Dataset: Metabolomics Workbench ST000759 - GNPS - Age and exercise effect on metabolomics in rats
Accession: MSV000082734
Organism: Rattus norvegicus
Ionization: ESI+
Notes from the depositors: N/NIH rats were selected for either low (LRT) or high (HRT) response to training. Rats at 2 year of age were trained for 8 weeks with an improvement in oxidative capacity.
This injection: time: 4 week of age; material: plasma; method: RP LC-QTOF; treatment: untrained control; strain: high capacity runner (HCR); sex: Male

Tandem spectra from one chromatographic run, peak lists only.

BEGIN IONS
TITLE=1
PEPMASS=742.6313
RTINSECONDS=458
100.1130 19
184.0746 3
337.2668 2
337.2855 2
406.3046 6
441.3212 2
469.3719 6
601.5165 14
682.4838 5
683.4831 4
689.4944 4
699.4987 8
707.5109 5
742.6340 100
END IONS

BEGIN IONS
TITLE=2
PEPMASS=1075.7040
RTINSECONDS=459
413.2668 12
685.4355 100
1015.6312 3
1075.7114 100
END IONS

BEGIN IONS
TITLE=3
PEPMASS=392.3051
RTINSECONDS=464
71.0872 3
113.1332 2
149.0229 100
150.0261 52
167.0329 11
168.0365 7
279.1580 4
280.1606 6
END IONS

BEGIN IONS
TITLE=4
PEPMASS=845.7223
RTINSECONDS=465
184.0732 17
758.5722 3
786.5507 3
787.5876 6
787.6653 100
845.7127 23
END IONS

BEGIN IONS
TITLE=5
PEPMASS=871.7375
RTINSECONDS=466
184.0733 15
813.6808 100
871.7339 18
END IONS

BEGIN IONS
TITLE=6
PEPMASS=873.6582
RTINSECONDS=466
184.0735 12
786.5981 14
814.6859 12
815.6871 100
835.6650 4
843.6456 6
873.6563 33
END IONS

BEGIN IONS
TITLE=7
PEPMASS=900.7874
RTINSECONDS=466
184.0728 13
717.5869 2
813.6832 100
842.6459 6
900.7814 13
END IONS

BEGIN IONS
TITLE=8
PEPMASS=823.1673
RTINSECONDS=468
184.0728 41
626.5856 10
627.5910 6
652.5950 12
653.6119 11
750.5792 19
751.5747 11
751.5967 5
763.5751 6
776.5920 24
777.5933 18
809.6515 88
810.6479 100
813.6774 16
END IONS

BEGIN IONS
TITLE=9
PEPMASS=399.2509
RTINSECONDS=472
57.0714 5
88.1125 14
101.0953 7
124.9968 5
143.0891 5
173.0872 2
199.0716 31
256.9576 4
256.9657 24
279.0550 7
299.1638 42
338.9699 52
381.3172 38
399.2565 100
END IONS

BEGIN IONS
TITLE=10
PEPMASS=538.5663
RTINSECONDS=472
59.0629 24
88.1134 8
104.1047 4
132.1443 5
254.2833 3
268.2972 12
413.2556 8
520.5548 5
521.4940 2
521.5217 20
538.5662 100
END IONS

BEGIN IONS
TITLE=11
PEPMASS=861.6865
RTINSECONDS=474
184.0719 1
656.6139 1
678.5395 1
678.6130 9
760.5767 1
774.6165 2
801.5559 1
802.6077 15
803.6072 1
803.6534 2
835.6699 1
861.6760 100
END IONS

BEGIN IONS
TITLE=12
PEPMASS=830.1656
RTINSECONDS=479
184.0719 26
185.0753 7
640.5927 10
641.5980 4
652.6025 12
653.5981 12
764.5910 22
765.5972 20
776.5936 22
777.5900 17
823.6632 100
824.6716 86
826.6796 4
830.1608 70
END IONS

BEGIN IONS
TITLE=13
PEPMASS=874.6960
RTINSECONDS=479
184.0736 14
575.5018 3
577.5198 2
601.5179 2
787.6034 9
787.6763 3
815.5874 3
816.6479 100
END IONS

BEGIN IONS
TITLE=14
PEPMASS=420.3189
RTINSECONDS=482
88.1106 3
149.0201 4
162.9454 10
222.0200 4
264.2673 11
294.9876 4
301.2157 3
325.0424 13
355.0878 5
385.3303 3
402.1616 5
403.1415 7
411.3145 24
420.3201 100
END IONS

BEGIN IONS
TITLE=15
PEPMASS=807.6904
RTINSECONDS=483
184.0730 7
185.0753 1
387.2916 1
388.2955 1
624.5726 1
624.6216 6
666.5845 2
666.6201 1
746.2180 1
748.5124 1
748.6124 19
764.5781 1
804.9928 1
807.6890 100
END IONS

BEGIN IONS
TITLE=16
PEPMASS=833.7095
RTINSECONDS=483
184.0728 13
640.6033 2
650.5209 6
650.5810 2
669.6492 2
670.6534 2
671.6709 4
764.5894 3
774.5131 7
774.5924 3
774.6415 2
775.6426 1
823.6678 2
833.7023 100
END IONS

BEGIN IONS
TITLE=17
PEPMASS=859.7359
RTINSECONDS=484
184.0730 15
801.6831 100
859.7408 20
END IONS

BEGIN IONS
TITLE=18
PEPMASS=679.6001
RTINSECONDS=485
59.0629 19
369.3403 1
383.3314 2
384.3179 5
489.3938 3
490.3941 6
517.4186 1
602.5724 3
603.6004 1
621.6083 4
661.6492 1
662.5226 4
677.4794 1
679.5916 100
END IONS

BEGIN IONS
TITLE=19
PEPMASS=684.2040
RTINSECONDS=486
147.0654 1
207.0314 3
221.0849 5
267.0011 2
281.0506 3
295.1080 2
324.9870 1
341.0174 18
355.0687 10
400.9825 2
429.0862 30
489.0617 1
667.1791 1
684.2008 100
END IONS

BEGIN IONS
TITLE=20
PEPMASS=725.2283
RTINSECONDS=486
59.0662 8
59.0761 1
335.1291 41
413.2699 24
643.5255 13
643.5524 11
725.2281 100
END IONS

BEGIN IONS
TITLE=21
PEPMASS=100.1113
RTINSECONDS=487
53.0429 3
54.8907 3
55.0572 100
58.0678 5
83.0876 96
100.1142 94
END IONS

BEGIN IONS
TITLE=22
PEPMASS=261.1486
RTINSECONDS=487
59.0648 4
98.9785 100
99.9813 44
101.0059 20
140.0035 23
141.0073 29
141.0439 61
159.0451 18
160.0394 46
201.0582 40
201.0961 42
END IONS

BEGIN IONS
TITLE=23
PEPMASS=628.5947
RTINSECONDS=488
250.2538 4
262.2531 17
264.2693 14
280.2620 4
282.2786 3
383.3147 9
411.3480 22
439.3760 16
467.4118 4
550.6381 4
593.5294 8
610.5847 4
610.5977 3
628.6020 100
END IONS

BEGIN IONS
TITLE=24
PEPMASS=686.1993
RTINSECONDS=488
207.0260 3
208.0269 2
221.0830 3
341.0179 9
342.0158 3
343.0006 3
343.0176 5
357.0684 5
420.3139 5
420.8200 3
429.0932 6
430.0924 8
431.0909 16
686.2010 100
END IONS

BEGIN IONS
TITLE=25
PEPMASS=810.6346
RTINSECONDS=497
184.0732 40
669.6176 100
751.5250 3
808.0289 2
END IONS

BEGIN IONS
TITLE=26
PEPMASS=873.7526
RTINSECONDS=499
184.0729 16
786.6032 4
815.6995 100
873.7516 26
END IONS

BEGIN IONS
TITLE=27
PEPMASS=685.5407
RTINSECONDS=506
282.2783 1
283.2838 1
369.3457 1
383.3265 1
405.2910 1
491.3999 1
491.4199 1
513.3942 2
631.6093 1
649.6270 2
667.6401 12
670.6039 2
683.3897 1
685.5361 100
END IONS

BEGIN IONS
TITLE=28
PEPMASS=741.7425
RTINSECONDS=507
88.1128 19
282.2823 9
283.2832 10
362.2700 5
373.1996 6
454.3573 10
467.3730 10
468.3783 15
552.5020 8
566.5288 7
628.6315 5
654.6384 10
696.6394 6
741.7413 100
END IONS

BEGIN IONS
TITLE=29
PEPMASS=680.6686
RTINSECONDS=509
59.0625 10
383.1352 2
383.3167 9
463.3791 5
491.4088 9
495.2636 8
512.2455 2
519.4364 6
551.3287 11
604.6063 2
607.3898 17
662.6419 4
663.4516 56
680.6619 100
END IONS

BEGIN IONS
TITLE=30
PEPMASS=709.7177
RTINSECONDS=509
59.0651 2
88.1117 23
264.2678 4
604.5971 12
622.6038 3
622.6277 5
632.6360 2
649.4781 1
650.5117 4
664.4601 7
674.5995 1
674.6637 1
692.4974 2
709.7130 100
END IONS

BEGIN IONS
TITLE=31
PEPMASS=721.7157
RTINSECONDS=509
59.0626 10
74.0983 9
184.0744 9
264.2669 24
369.3534 23
370.3542 29
579.5344 10
580.5363 85
586.5920 12
604.6037 100
622.6124 40
630.6154 22
703.5341 8
721.7117 84
END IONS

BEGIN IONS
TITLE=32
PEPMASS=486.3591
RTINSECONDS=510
88.1131 26
102.1319 2
399.2457 1
417.3302 7
427.3342 3
434.3139 1
434.3418 11
456.3608 14
484.3340 5
486.3519 100
END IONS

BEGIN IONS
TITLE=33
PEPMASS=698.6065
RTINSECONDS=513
88.1120 2
147.1157 3
189.1668 2
233.2237 2
273.2586 2
277.2142 3
295.2263 7
369.3495 81
591.3635 2
645.5519 2
662.6423 7
663.5698 11
680.6534 19
698.6146 100
END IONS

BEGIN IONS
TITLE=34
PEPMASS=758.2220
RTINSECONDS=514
147.0647 2
184.0729 2
207.0310 1
221.0838 3
266.9986 1
281.0506 16
295.1012 1
326.9657 1
341.0174 8
355.0677 6
415.0365 5
429.0868 9
503.1061 13
758.2203 100
END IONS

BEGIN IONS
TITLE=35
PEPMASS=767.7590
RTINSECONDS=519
88.1123 3
132.1384 40
282.2790 2
300.2912 2
632.6324 4
650.6409 29
668.6536 100
685.6176 2
689.5806 4
749.5935 2
767.7616 54
END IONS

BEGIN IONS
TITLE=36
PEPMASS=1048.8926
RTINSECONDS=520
413.2642 12
658.6093 100
1048.8840 57
END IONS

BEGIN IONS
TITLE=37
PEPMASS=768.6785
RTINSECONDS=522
88.1133 10
132.1381 2
184.0744 4
282.2776 3
310.3069 2
389.3078 2
467.3712 13
495.4033 9
551.4941 1
579.5302 10
627.5350 4
668.6536 1
669.6522 2
768.6763 100
END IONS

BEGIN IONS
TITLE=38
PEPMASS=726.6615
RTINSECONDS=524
88.1124 31
357.2057 8
358.2068 8
369.3486 4
371.3593 3
467.3905 1
467.4101 3
480.4235 1
621.6426 2
668.6093 2
668.6794 1
708.7062 1
709.6003 3
726.6533 100
END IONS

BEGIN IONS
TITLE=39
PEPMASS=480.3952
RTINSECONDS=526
88.1130 88
89.1154 41
90.1191 4
420.3253 3
463.3739 2
480.3950 100
END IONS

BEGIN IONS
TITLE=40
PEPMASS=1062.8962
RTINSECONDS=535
413.2658 11
672.6265 100
1045.8309 2
1062.9020 59
END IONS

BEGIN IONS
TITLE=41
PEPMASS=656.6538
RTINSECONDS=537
309.0448 2
383.3163 3
411.3459 3
439.3778 14
467.4082 2
495.4383 3
591.3749 3
608.6312 1
621.4199 1
621.5773 3
638.6311 1
639.4296 1
639.5728 1
656.6497 100
END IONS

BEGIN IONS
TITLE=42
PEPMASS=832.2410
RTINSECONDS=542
184.0716 2
221.0835 4
266.9977 1
281.0499 7
295.1010 1
341.0179 2
355.0684 23
415.0356 2
429.0883 4
503.1054 3
577.1268 1
649.5147 2
773.5047 3
832.2390 100
END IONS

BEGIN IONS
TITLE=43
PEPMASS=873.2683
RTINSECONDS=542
59.0624 4
184.0727 8
786.5947 3
786.6215 1
851.6849 1
870.4668 1
873.2614 100
END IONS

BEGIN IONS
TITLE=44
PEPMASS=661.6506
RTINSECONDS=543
346.3362 7
360.3549 8
626.6115 100
661.6450 12
END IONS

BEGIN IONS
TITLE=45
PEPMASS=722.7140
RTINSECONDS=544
59.0628 11
369.3527 1
425.3643 3
449.3668 1
463.3810 2
561.4862 2
581.5478 1
646.6488 4
704.6920 2
705.5079 1
722.7113 100
END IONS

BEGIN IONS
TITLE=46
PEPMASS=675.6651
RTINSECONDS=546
360.3524 24
640.6273 100
658.6374 3
675.6653 12
END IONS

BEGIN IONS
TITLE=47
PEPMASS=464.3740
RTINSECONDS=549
74.0985 72
88.1137 10
102.1268 3
149.0219 2
171.1382 2
343.0163 3
391.2888 3
431.0812 2
434.3394 3
447.1154 5
447.2333 3
447.3512 2
464.3735 100
END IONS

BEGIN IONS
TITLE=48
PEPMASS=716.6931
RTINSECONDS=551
59.0629 23
503.3225 1
609.2682 1
699.5486 1
716.6910 100
END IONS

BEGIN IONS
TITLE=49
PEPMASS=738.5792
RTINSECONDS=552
439.3778 12
440.3795 17
441.3855 12
466.3987 5
492.4108 8
493.4196 10
520.4427 12
521.4427 17
548.4717 7
549.4804 17
577.5118 7
680.6211 43
703.5789 6
738.5784 100
END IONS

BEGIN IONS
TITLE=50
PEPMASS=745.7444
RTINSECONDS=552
88.0764 2
88.1134 72
745.7419 100
END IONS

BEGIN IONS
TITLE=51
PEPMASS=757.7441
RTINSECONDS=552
55.0571 1
83.0867 2
100.1131 38
337.2418 6
338.2459 4
398.2965 1
696.5874 2
697.5866 17
757.7404 100
END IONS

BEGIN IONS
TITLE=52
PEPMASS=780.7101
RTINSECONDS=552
88.1118 17
184.0722 34
475.3280 22
523.4583 20
549.4919 19
577.5115 34
597.4888 33
640.6221 62
679.6211 28
698.6005 49
721.4667 38
745.6336 100
763.6314 16
780.7045 63
END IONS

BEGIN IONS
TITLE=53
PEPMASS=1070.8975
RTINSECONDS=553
413.2654 93
680.6188 100
1070.8927 89
END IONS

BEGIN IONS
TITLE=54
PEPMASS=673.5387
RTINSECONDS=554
358.3407 11
369.3487 4
370.3560 8
371.3592 5
638.6138 100
END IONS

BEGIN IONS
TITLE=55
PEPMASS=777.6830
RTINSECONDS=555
59.0628 5
88.1130 4
184.0725 1
264.2687 3
641.6301 6
642.6517 3
660.6655 24
664.6559 1
676.6690 2
678.6742 9
681.6240 2
695.5839 1
717.5730 2
777.6714 100
END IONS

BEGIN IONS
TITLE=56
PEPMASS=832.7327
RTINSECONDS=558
88.1131 14
184.0716 3
521.4561 1
545.4649 1
547.4639 1
573.4882 11
575.5007 6
601.5215 5
649.5148 8
773.5095 10
815.6581 1
832.7279 100
END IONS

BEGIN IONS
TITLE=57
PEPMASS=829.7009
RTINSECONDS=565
59.0620 2
184.0732 10
510.4613 1
524.4669 1
537.4827 1
538.4879 1
646.4886 1
744.6127 1
769.5962 1
770.4752 3
827.0759 1
829.7066 100
END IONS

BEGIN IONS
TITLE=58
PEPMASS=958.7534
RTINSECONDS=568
88.1129 1
339.2888 1
361.2719 1
613.4827 4
623.5031 6
637.4791 3
639.4985 1
645.4872 2
647.5016 33
649.5192 11
671.4984 4
923.7181 1
941.7213 9
958.7512 100
END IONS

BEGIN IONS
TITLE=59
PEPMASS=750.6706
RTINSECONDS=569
88.1129 45
451.3825 5
477.3942 3
491.4194 2
493.4252 7
507.4452 3
549.4806 3
561.4811 5
697.5913 3
715.5741 3
715.6042 3
715.6559 5
748.1705 3
750.6703 100
END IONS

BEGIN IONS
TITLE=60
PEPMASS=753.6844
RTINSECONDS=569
59.0621 100
88.1118 53
497.4148 6
END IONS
